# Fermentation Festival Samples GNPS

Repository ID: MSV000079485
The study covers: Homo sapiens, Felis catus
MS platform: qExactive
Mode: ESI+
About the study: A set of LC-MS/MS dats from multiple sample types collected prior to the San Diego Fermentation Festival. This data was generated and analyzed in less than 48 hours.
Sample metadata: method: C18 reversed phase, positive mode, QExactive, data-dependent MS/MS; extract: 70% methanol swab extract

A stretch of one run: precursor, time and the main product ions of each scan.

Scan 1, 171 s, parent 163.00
   Ion m/z height [%]
=====================
  100.9913          7
  105.0338          6
  116.9663         28
  119.0017         11
  139.9820        100

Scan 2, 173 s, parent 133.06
   Ion m/z height [%]
=====================
  103.0546          6
  105.0701        100

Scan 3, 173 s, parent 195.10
   Ion m/z height [%]
=====================
  107.0857         51
  109.0650         86
  119.0856         67
  121.1016         25
  133.1010         28
  135.0803         29
  135.1166         82
  137.0959         91
  149.0960         30
  149.1324         30
  153.1269         33
  159.1166         58
  177.1271         63
  195.1002        100

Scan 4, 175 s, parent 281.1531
   Ion m/z height [%]
=====================
  107.0494        100
  121.0649          6
  133.0647         66
  145.0646          4
  147.0803         38
  161.0960         18
  173.0961          5
  187.1115         38

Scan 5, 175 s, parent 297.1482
   Ion m/z height [%]
=====================
  105.0702          7
  107.0493         43
  133.0647        100
  199.0749         14
  211.0751         28
  213.0906          8
  223.0749         27
  225.0907          7
  237.0905         63
  250.0982          4
  251.1063          9
  261.1267         12
  279.1374         45
  297.1475         25

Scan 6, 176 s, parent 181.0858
   Ion m/z height [%]
=====================
  105.0338        100
  121.1012          7
  123.0441         40
  135.0804          4
  135.1167          4
  139.9820          7
  163.0751          6
  163.1116          4
  171.0649          6
  181.0848          8

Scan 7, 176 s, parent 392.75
   Ion m/z height [%]
=====================
  102.0678          9
  133.0859         24
  149.0232        100
  150.0265         50
  167.0334          5

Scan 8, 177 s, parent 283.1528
   Ion m/z height [%]
=====================
  101.0600         12
  107.0494        100
  135.1167          9
  147.0801         10
  149.0232         12
  163.1116         18
  165.0906         11
  183.1012         17
  189.1266         10
  205.1220         26
  223.1323         34
  247.1325         26
  265.1427         42
  283.1508         64

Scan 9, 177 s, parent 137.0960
   Ion m/z height [%]
=====================
  107.0858          3
  109.0650         14
  109.1013         36
  119.0488          2
  119.0855         33
  122.0362          6
  137.0959        100

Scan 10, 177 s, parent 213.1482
   Ion m/z height [%]
=====================
  107.0858         33
  111.0803         19
  119.0856         65
  133.1008         29
  135.0808         18
  135.1167        100
  137.0961         45
  149.1325         39
  153.0910         21
  153.1272         56
  159.1167         27
  177.1271         52
  195.1010         21
  195.1377         66

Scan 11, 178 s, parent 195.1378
   Ion m/z height [%]
=====================
  107.0858         39
  109.1013         27
  117.0699         15
  119.0856         78
  121.1013         14
  133.1011         29
  135.0804         15
  135.1167        100
  137.0959         57
  149.1322         26
  153.1271         47
  159.1166         37
  177.1272         42
  195.1376         77

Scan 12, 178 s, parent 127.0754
   Ion m/z height [%]
=====================
  109.0283         10
  109.0652         42
  109.1013        100
  116.9661          5
  127.0754         81

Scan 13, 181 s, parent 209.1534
   Ion m/z height [%]
=====================
  107.0858         72
  109.1014         74
  111.0442         76
  111.0806         55
  121.0648         59
  133.1011         79
  135.1168         73
  139.1116         53
  145.1010         66
  149.0595         71
  151.1116         57
  153.0909        100
  163.1115         85
  209.1532         55

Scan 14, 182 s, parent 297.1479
   Ion m/z height [%]
=====================
  197.0592          7
  199.0751         23
  209.0954          5
  211.0751         46
  213.0905         15
  219.0795          5
  223.0749         40
  225.0912         10
  237.0906        100
  250.0984          6
  251.1066         15
  261.1269         19
  279.1372         73
  297.1476         50

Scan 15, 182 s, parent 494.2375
   Ion m/z height [%]
=====================
  197.0595          4
  199.0748          4
  211.0749         14
  213.0905          5
  223.0749         24
  225.0906          5
  237.0906         28
  251.1062         15
  261.1269         13
  279.1375        100
  297.1479         95

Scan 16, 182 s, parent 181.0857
   Ion m/z height [%]
=====================
  105.0338        100
  107.0856          6
  121.1015         11
  123.0441         80
  135.0803         10
  135.1169          7
  139.9820         10
  163.0750          9
  163.1115          9
  171.0651          5
  181.0852          9

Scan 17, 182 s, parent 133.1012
   Ion m/z height [%]
=====================
  105.0701         77
  131.0857          8
  133.1011        100

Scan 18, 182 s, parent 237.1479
   Ion m/z height [%]
=====================
  109.0648         21
  111.0442         18
  121.0653         21
  123.0807         20
  137.0602         19
  138.0677         27
  139.0751         63
  149.0962         18
  151.0751         41
  152.0467         48
  159.1164         18
  201.1276         23
  219.1373         49
  237.1469        100

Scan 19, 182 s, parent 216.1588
   Ion m/z height [%]
=====================
  107.0862          5
  135.1166         26
  152.1431         19
  153.1273         22
  163.1121          5
  170.1541          6
  180.1377          6
  184.1336          4
  192.9485         24
  198.1488        100

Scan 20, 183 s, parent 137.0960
   Ion m/z height [%]
=====================
  107.0859          4
  109.0649         13
  109.1014         48
  119.0856         32
  122.0366          3
  137.0960        100

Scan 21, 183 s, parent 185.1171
   Ion m/z height [%]
=====================
  107.0857         19
  111.1170         17
  121.1013        100
  125.0597          5
  125.0960          5
  131.0855          9
  139.1116         59
  149.0960         10
  149.1325          5
  153.0541          7
  157.1219          5
  167.1066          9
  167.1430          5
  185.1154         19

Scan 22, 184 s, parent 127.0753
   Ion m/z height [%]
=====================
  109.0651         61
  109.1014        100
  116.9664          5
  127.0753         93

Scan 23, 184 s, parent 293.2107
   Ion m/z height [%]
=====================
  105.0702         39
  107.0857         58
  109.0649         47
  109.1013         54
  119.0856         43
  123.0804        100
  125.0962         52
  133.1012         47
  135.0805         40
  147.1165         50
  149.0959         47
  151.1114         53
  275.1624         45
  275.2000         44

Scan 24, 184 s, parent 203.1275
   Ion m/z height [%]
=====================
  105.0701          4
  107.0858          6
  111.1171         12
  119.0857          5
  121.1014         75
  131.0856          9
  138.9857         10
  139.1116        100
  149.0959          5
  185.1169          9
  203.1273         42

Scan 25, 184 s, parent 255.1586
   Ion m/z height [%]
=====================
  105.0339          6
  107.0858          6
  121.0284         28
  123.0803          9
  141.0909         28
  149.0598         16
  151.0750         11
  151.1115          6
  169.0857        100
  177.1273          5
  179.0701         22
  209.1530         14
  237.1477          7
  255.1554         13

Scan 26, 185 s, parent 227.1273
   Ion m/z height [%]
=====================
  107.0858         26
  109.1012         16
  119.0857         11
  121.1012         22
  127.0754         47
  133.1010         11
  135.1167         61
  145.1010         32
  151.1115         12
  163.1115        100
  181.1221         27
  209.1170         17
  210.1848         15
  227.1274         78

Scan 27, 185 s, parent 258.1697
   Ion m/z height [%]
=====================
  104.0709         22
  109.1014         14
  119.0857         13
  137.0959         24
  155.1065        100
  222.1485          8
  240.1588          7

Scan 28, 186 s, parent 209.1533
   Ion m/z height [%]
=====================
  107.0858         37
  111.0807         30
  121.0649         26
  121.1013         26
  127.0753         25
  133.1011         55
  135.1167         34
  139.1116         33
  145.1010         30
  149.0596         28
  151.1115         35
  153.0909        100
  163.1115         29
  209.1533         36

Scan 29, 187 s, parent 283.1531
   Ion m/z height [%]
=====================
  107.0494        100
  133.0648          6
  135.1167         15
  145.1010          8
  147.0803          6
  149.0231          5
  163.1115         27
  181.1221          5
  189.1271          9
  227.1273         19
  283.1498          7

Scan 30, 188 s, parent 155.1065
   Ion m/z height [%]
=====================
  101.0600          7
  109.1014        100
  113.0599         13
  113.9638         17
  119.0857         23
  127.1117         21
  137.0959         30
  155.1064         22

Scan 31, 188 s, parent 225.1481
   Ion m/z height [%]
=====================
  105.0702         12
  107.0857         21
  109.0284         11
  109.0651         18
  119.0493         13
  123.0805         29
  123.1169         10
  133.1010         27
  140.0830         17
  147.1164         11
  149.0958         14
  155.1064        100
  207.1377         38
  225.1479         81

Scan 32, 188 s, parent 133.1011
   Ion m/z height [%]
=====================
  103.0543          4
  105.0702         74
  131.0853          5
  133.1012        100

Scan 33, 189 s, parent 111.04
   Ion m/z height [%]
=====================
  108.2183        100

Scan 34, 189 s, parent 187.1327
   Ion m/z height [%]
=====================
  109.1013         11
  123.1169        100
  133.1012         36
  141.1274          8
  145.0644         11
  151.1121         11
  187.1319         23

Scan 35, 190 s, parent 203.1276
   Ion m/z height [%]
=====================
  107.0858          7
  111.1169         13
  119.0858          4
  121.1012         72
  131.0855          6
  139.1116        100
  149.0956          8
  185.1174          4
  203.1271         36

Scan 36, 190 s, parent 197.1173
   Ion m/z height [%]
=====================
  105.0701         22
  107.0857         16
  109.0652         26
  109.1013         39
  119.0859         21
  133.1010         69
  137.0590         30
  137.0959         20
  151.0753         95
  151.1116         44
  155.1065         16
  161.1320         20
  179.1065        100
  197.1167         47

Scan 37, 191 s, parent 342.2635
   Ion m/z height [%]
=====================
  107.0493          2
  107.0859          2
  109.0649          2
  123.1169         33
  135.0805          2
  137.0960          2
  140.1432         26
  143.1063          2
  149.0599          3
  154.1231          1
  203.1271          2
  289.1452          2
  307.1539          1
  342.2635        100

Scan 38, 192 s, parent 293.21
   Ion m/z height [%]
=====================
  105.0701         40
  107.0858         49
  109.1013         43
  119.0856         41
  123.0803         43
  125.0961         39
  137.0960         53
  149.0960         43
  151.1116        100
  207.1015         44
  247.0850         40
  275.1629         34
  275.2001         67
  293.2096         56

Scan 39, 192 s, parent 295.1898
   Ion m/z height [%]
=====================
  107.0857          7
  121.1013         12
  125.0597         24
  127.1117         27
  149.0961          7
  155.1065         12
  163.1115         16
  167.1062          8
  181.1220         13
  191.1064         21
  209.1169        100
  259.1690          8
  277.1792          8
  295.1871         18

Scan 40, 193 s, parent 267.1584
   Ion m/z height [%]
=====================
  107.0859         29
  109.1014         20
  121.1011         30
  123.0804         19
  133.1010         19
  135.0803         26
  145.1007         22
  149.0961         19
  163.1120         31
  191.1062         23
  207.1373         19
  231.1367         29
  249.1477         36
  267.1566        100

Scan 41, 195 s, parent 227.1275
   Ion m/z height [%]
=====================
  107.0495          7
  107.0858         20
  109.1014         10
  119.0855          9
  121.1013         16
  123.0806          8
  125.0960          6
  133.1010          8
  135.1167         62
  145.1010         30
  151.1114          8
  163.1115        100
  181.1220         20
  227.1273         77

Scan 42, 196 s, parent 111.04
   Ion m/z height [%]
=====================
  109.5274        100

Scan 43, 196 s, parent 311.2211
   Ion m/z height [%]
=====================
  105.0701         49
  107.0858        100
  109.1014         43
  123.0805         53
  125.0961         76
  127.1117         84
  147.1165         41
  155.1064         65
  165.1272         53
  175.1479         76
  189.1271         67
  193.1584         89
  275.1997         63
  293.2102         44

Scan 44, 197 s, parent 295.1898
   Ion m/z height [%]
=====================
  121.1012         11
  123.0805          5
  125.0597         23
  127.1117         22
  135.1167          5
  155.1063          9
  163.1115         17
  173.0960          5
  179.1063          5
  181.1220         16
  191.1064         22
  209.1169        100
  277.1796          6
  295.1879          7

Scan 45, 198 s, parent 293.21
   Ion m/z height [%]
=====================
  105.0701         58
  107.0857        100
  109.1013         42
  123.0805         64
  125.0961         52
  127.1117         85
  133.1010         45
  137.0959         57
  149.0960         48
  151.1116         70
  175.1480         45
  189.1272         48
  275.2001         75
  293.2100         64

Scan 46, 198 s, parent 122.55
   Ion m/z height [%]
=====================
  100.0246         11
  105.0337         14
  105.0458          6
  107.0493          7
  116.9663        100
  117.9659         47

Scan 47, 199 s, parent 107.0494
   Ion m/z height [%]
=====================
  105.0450          1
  105.0701         15
  107.0493        100

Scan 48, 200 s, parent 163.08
   Ion m/z height [%]
=====================
  105.0337         63
  116.9663         18
  139.9820        100

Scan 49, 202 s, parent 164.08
   Ion m/z height [%]
=====================
  105.0337         46
  106.0371        100
  116.9662          7
  117.9662          9
  139.9819         13
  140.9818         40
  164.0785         58

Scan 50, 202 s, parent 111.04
   Ion m/z height [%]
=====================
  111.0442         36
  111.0807        100

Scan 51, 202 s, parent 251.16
   Ion m/z height [%]
=====================
  107.0493        100
  116.9860         14
  133.0646          5
  147.0803          7
  158.9962         50
  177.0067         21
  189.1273          5
  233.1522          5
  251.1613         49

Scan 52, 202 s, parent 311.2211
   Ion m/z height [%]
=====================
  105.0701         54
  107.0857        100
  109.1012         44
  123.0805         43
  125.0961         89
  127.1117         91
  133.1011         37
  155.1065         63
  165.1270         42
  175.1478         82
  189.1271         61
  193.1585         98
  211.1686         39
  275.1998         47

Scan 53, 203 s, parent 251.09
   Ion m/z height [%]
=====================
  107.0494        100
  116.9860         12
  133.0649          5
  147.0803          6
  158.9963         49
  177.0068         22
  189.1269          4

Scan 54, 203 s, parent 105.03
   Ion m/z height [%]
=====================
  103.0546          4
  105.0338        100

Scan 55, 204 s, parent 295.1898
   Ion m/z height [%]
=====================
  107.0858          7
  121.1013         15
  125.0597         25
  127.1117         22
  133.1012          7
  135.1167          8
  155.1066          9
  163.1115         16
  179.1064          7
  181.1220         15
  191.1064         22
  209.1170        100
  277.1796          6
  295.1875          6

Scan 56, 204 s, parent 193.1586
   Ion m/z height [%]
=====================
  105.0702         13
  107.0857         21
  119.0856         19
  123.1168          5
  133.0648          5
  133.1011         39
  135.1167        100
  137.0959          6
  147.1165          8
  161.0597          8
  175.1130          4
  175.1479         51
  193.1585         29

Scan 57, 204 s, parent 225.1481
   Ion m/z height [%]
=====================
  105.0702         35
  107.0859         42
  119.0859         32
  121.1012         31
  123.0807         41
  133.1012         32
  147.1167         52
  149.0958         51
  155.1067         80
  161.1322         32
  165.1274         31
  189.1272         30
  207.1378        100
  225.1476         90

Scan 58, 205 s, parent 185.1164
   Ion m/z height [%]
=====================
  107.0858         63
  109.1014         24
  111.0442          8
  111.0808          8
  121.1012         21
  123.1166         14
  125.0600          6
  125.0961        100
  135.0807         14
  139.1118         19
  149.1323          9
  167.1065          8
  167.1427          7
  185.1155         18

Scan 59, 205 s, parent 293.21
   Ion m/z height [%]
=====================
  105.0701         56
  107.0858         88
  109.1013         57
  119.0857         54
  123.0805         93
  125.0961         61
  127.1117         90
  133.1010         54
  147.1167         58
  149.0961         78
  151.1115         83
  189.1269         61
  275.2000        100
  293.2095         59

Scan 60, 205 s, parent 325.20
   Ion m/z height [%]
=====================
  107.0494         14
  107.0858         15
  109.0653         13
  119.0859         13
  123.0805         14
  125.0961         12
  135.0803         13
  149.0958         15
  153.0908         15
  163.1114         14
  261.1844         13
  289.1783         32
  307.1888         24
  325.1965        100
